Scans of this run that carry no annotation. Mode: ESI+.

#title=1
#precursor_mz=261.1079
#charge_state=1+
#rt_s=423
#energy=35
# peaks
(163.106,100)

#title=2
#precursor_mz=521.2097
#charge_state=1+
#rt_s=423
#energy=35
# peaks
(503.243,100)
(260.967,90)
(163.189,52)
(359.290,47)
(445.155,45)
(485.250,32)
(415.326,31)
(348.065,23)
(315.142,22)
(446.958,22)
(460.186,21)
(419.035,21)
(200.118,21)
(386.985,20)
(271.192,20)
(362.905,19)
(309.220,18)
(279.207,17)
(449.458,16)
(295.957,16)
(375.421,15)
(473.138,14)

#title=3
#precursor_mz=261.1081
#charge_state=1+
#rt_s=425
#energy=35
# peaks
(163.057,100)

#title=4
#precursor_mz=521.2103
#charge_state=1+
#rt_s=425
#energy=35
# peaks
(503.154,100)
(359.217,55)
(431.450,32)
(261.003,28)
(346.353,27)
(345.252,26)
(469.144,26)
(423.157,24)
(348.172,22)
(333.236,21)
(404.853,21)
(387.423,20)
(485.178,17)
(475.322,17)
(447.251,15)
(450.089,12)
(301.949,11)
(401.075,11)
(408.381,10)
(389.385,8)
(417.228,7)
(331.081,6)

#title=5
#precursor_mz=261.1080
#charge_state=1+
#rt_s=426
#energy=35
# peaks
(163.080,100)

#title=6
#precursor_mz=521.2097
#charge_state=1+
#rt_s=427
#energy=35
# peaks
(503.102,100)
(405.288,67)
(472.991,31)
(477.010,30)
(345.252,26)
(419.409,26)
(431.090,21)
(433.466,21)
(460.356,20)
(348.288,17)
(261.026,16)
(284.120,16)
(373.454,15)
(359.020,15)
(341.199,15)
(375.155,13)
(406.122,13)
(463.183,13)
(475.298,13)
(440.474,12)
(387.102,12)
(257.248,12)

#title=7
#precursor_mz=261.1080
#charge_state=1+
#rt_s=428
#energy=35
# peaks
(163.076,100)

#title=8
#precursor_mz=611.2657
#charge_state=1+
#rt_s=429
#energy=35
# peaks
(449.235,100)
(398.279,79)
(448.234,41)
(397.260,37)
(450.216,33)
(399.358,28)
(578.253,26)
(437.191,14)
(195.090,13)
(579.264,12)
(366.202,12)
(369.231,10)
(436.239,9)
(196.174,7)
(236.124,6)
(593.245,6)
(368.210,6)
(438.199,4)
(367.275,4)
(365.217,4)
(592.409,4)
(237.220,3)

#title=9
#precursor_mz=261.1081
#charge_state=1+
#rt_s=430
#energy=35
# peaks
(163.100,100)

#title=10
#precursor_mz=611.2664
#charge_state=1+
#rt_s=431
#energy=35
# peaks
(449.242,100)
(398.294,80)
(397.340,46)
(448.241,42)
(578.377,27)
(450.218,20)
(399.357,18)
(437.210,14)
(195.085,11)
(366.244,11)
(369.199,10)
(579.307,7)
(436.219,7)
(196.181,6)
(365.252,6)
(368.198,6)
(236.183,6)
(593.235,6)
(367.236,4)
(237.266,3)

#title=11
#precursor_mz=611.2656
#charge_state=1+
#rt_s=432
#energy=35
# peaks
(449.222,100)
(398.291,86)
(448.232,48)
(397.340,45)
(578.243,30)
(450.221,26)
(399.290,21)
(195.108,13)
(437.187,13)
(366.229,12)
(369.212,11)
(579.269,10)
(436.254,8)
(196.115,7)
(236.144,6)
(368.202,6)
(593.232,6)
(365.232,6)
(367.188,4)
(237.228,4)

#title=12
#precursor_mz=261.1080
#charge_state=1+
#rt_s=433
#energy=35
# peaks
(163.073,100)

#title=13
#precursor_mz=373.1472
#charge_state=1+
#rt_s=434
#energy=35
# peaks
(211.160,100)
(203.035,56)
(355.182,50)
(193.151,13)
(325.094,12)
(253.046,9)
(327.293,6)
(185.138,5)
(283.083,4)
(285.169,3)

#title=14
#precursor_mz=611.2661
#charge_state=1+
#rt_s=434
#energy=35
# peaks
(449.234,100)
(398.277,92)
(448.231,44)
(397.283,40)
(578.308,28)
(450.287,24)
(399.295,20)
(437.190,15)
(195.085,13)
(366.235,12)
(369.238,10)
(579.309,10)
(436.188,8)
(196.106,7)
(368.204,6)
(236.151,6)
(365.226,6)
(593.322,5)
(237.191,4)
(367.212,4)
(435.236,3)
(592.364,3)

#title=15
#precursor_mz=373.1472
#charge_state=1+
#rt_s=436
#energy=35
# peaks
(211.140,100)
(203.109,54)
(355.202,44)
(193.144,16)
(253.209,9)
(185.213,6)
(325.194,5)
(356.088,5)
(195.234,4)
(327.194,4)

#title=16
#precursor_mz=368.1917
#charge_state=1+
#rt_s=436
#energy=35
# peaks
(350.919,100)
(350.190,48)
(308.233,20)
(189.161,11)
(287.208,11)
(332.958,11)
(301.122,11)
(206.075,10)
(197.139,8)
(205.090,7)
(332.016,6)
(207.177,6)
(324.212,6)
(336.308,4)
(186.056,4)
(135.010,4)
(290.089,3)
(309.190,3)

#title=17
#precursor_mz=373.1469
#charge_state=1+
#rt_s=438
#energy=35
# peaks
(211.084,100)
(203.152,57)
(355.147,49)
(193.152,17)
(253.081,7)
(185.055,5)
(325.262,5)
(285.215,3)
(327.253,3)

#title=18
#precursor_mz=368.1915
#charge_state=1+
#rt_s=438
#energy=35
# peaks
(350.827,100)
(350.023,35)
(189.057,13)
(308.208,8)
(332.280,6)
(287.094,6)
(205.991,5)
(336.316,5)
(135.080,5)
(359.179,4)
(278.109,4)
(156.134,4)
(286.332,4)

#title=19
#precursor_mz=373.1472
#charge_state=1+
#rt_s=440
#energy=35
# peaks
(211.169,100)
(203.061,50)
(355.244,45)
(325.286,13)
(193.176,10)
(185.133,5)

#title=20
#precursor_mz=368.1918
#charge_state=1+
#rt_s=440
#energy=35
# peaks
(350.989,100)
(350.119,79)
(308.206,22)
(332.184,18)
(287.132,15)
(336.261,11)
(206.103,9)
(205.043,9)
(324.195,9)
(278.026,9)
(359.240,8)
(135.156,8)
(333.108,7)
(189.063,7)
(284.846,7)
(156.097,6)
(207.174,6)
(322.012,5)
(287.747,5)
(203.066,5)
(238.846,5)
(176.228,4)

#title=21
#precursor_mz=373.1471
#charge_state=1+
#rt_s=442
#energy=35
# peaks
(211.138,100)
(355.153,53)
(203.074,43)
(193.198,13)
(325.093,11)
(253.273,5)
(283.180,4)
(184.958,4)
(327.233,4)

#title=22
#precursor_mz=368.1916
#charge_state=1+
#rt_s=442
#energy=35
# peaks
(350.950,100)
(350.053,74)
(287.049,23)
(308.150,21)
(278.011,18)
(359.264,15)
(332.038,15)
(336.197,15)
(301.252,13)
(188.919,12)
(307.013,12)
(324.155,10)
(332.945,9)
(187.109,9)
(249.264,9)
(206.243,7)
(205.174,7)
(269.164,6)
(201.119,6)
(236.153,6)
(306.082,6)
(234.064,6)

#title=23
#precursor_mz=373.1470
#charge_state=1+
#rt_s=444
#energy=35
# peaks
(211.166,100)
(203.108,46)
(355.192,46)
(193.158,22)
(253.255,8)
(325.224,8)
(185.141,6)
(327.250,5)
(283.147,4)

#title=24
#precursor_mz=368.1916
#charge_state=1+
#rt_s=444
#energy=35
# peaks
(350.106,100)
(350.955,64)
(287.100,47)
(308.215,28)
(332.055,23)
(277.996,20)
(359.147,13)
(203.131,11)
(205.142,11)
(324.074,10)
(306.175,10)
(206.083,9)
(359.808,9)
(336.272,8)
(321.857,8)
(200.951,8)
(156.103,8)
(185.030,7)
(280.164,7)
(310.294,7)
(288.001,7)
(340.207,7)

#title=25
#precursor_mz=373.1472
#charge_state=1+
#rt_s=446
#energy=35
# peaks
(211.146,100)
(203.158,51)
(355.171,50)
(193.220,19)
(325.283,14)
(185.178,7)
(327.332,5)
(253.081,5)
(276.311,3)
(356.171,3)

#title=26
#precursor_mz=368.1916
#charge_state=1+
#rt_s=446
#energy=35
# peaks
(350.950,100)
(350.244,96)
(286.934,36)
(359.134,32)
(206.133,26)
(278.078,25)
(331.854,20)
(281.139,20)
(301.014,16)
(205.127,15)
(308.250,14)
(272.850,14)
(333.016,13)
(324.212,12)
(236.041,11)
(336.169,10)
(185.061,10)
(285.879,10)
(287.697,9)
(231.960,9)
(274.098,9)
(322.263,9)

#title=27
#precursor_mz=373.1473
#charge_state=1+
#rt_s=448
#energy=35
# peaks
(211.160,100)
(203.128,48)
(355.186,48)
(193.162,18)
(253.209,10)
(185.066,5)
(325.142,5)
(343.114,4)
(363.789,3)

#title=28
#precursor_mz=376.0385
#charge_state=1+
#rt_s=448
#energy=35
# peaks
(307.994,100)

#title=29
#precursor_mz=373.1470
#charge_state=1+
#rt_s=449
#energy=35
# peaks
(211.209,100)
(203.140,53)
(355.168,49)
(193.127,20)
(253.226,7)
(327.024,7)
(325.169,6)
(277.338,5)
(185.121,5)
(343.079,4)
(364.207,3)
(313.142,3)

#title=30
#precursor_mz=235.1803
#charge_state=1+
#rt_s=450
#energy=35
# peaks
(86.097,100)

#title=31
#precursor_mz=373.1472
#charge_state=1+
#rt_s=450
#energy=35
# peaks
(211.090,100)
(203.131,52)
(355.226,49)
(193.236,14)
(325.188,13)
(185.123,6)
(277.102,6)
(253.215,5)

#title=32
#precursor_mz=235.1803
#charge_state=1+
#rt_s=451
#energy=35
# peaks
(86.104,100)

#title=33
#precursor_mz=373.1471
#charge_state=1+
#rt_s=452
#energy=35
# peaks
(211.173,100)
(203.041,44)
(355.178,42)
(193.174,24)
(277.148,9)
(253.210,8)
(356.197,8)
(325.166,7)
(364.178,7)
(283.260,3)

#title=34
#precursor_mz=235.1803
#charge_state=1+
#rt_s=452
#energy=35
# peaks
(86.097,100)

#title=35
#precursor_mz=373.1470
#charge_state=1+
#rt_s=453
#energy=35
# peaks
(211.071,100)
(203.133,57)
(355.169,54)
(193.125,11)
(253.139,10)
(364.134,9)
(277.082,8)
(325.115,4)
(327.277,4)
(185.187,3)

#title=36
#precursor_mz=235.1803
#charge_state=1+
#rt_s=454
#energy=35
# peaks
(189.026,100)
(212.098,78)
(179.180,74)
(203.157,62)
(189.895,51)
(225.919,50)
(175.143,18)
(103.988,12)
(218.960,11)
(123.109,10)
(218.158,9)
(148.060,8)
(161.155,7)
(193.122,5)

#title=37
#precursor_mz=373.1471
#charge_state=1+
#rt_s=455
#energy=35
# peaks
(211.164,100)
(203.064,64)
(355.229,56)
(193.122,18)
(277.128,17)
(325.128,11)
(253.171,9)
(283.174,5)
(364.012,5)
(327.157,4)
(356.271,4)
(185.064,4)
(201.123,3)
(343.342,3)
(212.226,3)

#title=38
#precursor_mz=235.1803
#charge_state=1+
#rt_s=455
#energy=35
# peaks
(86.101,100)

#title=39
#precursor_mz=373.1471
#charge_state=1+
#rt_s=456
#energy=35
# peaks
(211.174,100)
(203.033,74)
(355.232,60)
(276.882,17)
(193.066,15)
(253.104,13)
(325.265,12)
(364.123,10)
(185.163,8)
(327.111,5)
(248.159,4)
(283.187,3)
(278.350,3)
(313.384,3)

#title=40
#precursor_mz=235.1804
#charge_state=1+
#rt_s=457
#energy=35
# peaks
(86.103,100)

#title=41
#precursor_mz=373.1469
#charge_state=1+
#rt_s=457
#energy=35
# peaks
(211.199,100)
(203.099,51)
(355.186,45)
(193.079,15)
(277.132,11)
(364.002,11)
(253.108,7)
(325.234,5)
(185.061,4)
(327.216,4)

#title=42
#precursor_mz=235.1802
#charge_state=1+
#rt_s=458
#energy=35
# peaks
(86.088,100)

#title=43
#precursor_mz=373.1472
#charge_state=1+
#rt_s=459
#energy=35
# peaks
(211.149,100)
(355.179,44)
(203.093,35)
(193.143,16)
(277.106,10)
(364.058,10)
(185.088,9)
(325.223,9)
(253.223,6)
(268.321,3)

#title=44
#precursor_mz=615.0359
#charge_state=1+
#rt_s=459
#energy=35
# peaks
(422.979,100)
(405.067,15)

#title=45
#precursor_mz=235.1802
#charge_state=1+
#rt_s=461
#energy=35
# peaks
(86.089,100)

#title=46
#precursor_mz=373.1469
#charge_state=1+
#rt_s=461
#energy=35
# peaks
(211.073,100)
(355.196,58)
(203.102,55)
(193.098,17)
(277.001,16)
(325.203,11)
(253.219,8)
(185.068,4)
(327.193,3)

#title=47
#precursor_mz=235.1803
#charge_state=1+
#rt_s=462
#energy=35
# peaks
(86.092,100)

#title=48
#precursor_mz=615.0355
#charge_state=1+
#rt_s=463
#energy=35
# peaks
(422.991,100)
(405.048,17)

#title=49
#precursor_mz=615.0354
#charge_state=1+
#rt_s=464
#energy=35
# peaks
(423.006,100)
(404.980,16)

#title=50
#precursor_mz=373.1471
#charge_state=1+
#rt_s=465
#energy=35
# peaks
(211.145,100)
(355.176,59)
(203.154,49)
(277.081,16)
(325.195,14)
(193.053,13)
(185.177,9)
(253.082,7)
(364.033,6)
(283.193,3)
(327.279,3)

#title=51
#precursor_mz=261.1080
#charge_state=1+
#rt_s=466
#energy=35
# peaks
(163.071,100)

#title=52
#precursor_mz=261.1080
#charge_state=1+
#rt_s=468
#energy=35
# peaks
(163.067,100)

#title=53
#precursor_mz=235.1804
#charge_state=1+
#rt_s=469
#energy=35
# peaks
(216.899,100)
(179.161,76)
(212.076,71)
(206.933,43)
(203.174,41)
(226.178,31)
(175.190,28)
(194.105,19)
(219.193,16)
(190.152,14)
(168.000,13)
(151.056,9)
(199.192,6)

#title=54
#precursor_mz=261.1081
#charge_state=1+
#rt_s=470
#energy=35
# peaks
(163.071,100)

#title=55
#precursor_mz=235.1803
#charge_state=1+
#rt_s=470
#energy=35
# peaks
(86.093,100)

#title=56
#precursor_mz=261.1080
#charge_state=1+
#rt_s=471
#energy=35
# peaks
(163.071,100)

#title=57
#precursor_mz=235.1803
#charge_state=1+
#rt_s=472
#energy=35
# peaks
(86.081,100)

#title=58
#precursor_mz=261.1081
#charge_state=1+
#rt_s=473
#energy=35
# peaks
(163.083,100)

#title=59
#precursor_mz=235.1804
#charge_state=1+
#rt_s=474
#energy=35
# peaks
(86.092,100)

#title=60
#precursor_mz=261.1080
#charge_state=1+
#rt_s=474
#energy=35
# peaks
(163.071,100)

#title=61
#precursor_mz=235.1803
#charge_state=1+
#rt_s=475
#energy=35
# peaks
(86.083,100)

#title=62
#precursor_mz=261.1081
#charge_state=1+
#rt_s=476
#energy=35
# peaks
(163.059,100)

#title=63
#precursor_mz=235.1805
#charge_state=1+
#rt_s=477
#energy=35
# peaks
(86.107,100)

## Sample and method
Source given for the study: Eucommia ulmoides
Instrument: LTQ-FT (Thermo Fisher Scientific)
Sample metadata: organism: Eucommia ulmoides; tissue: leaf; isolate: KDRI2022_SE33_EU0001
Dataset: Eucommia ulmoides leaf metabolite analysis
Repository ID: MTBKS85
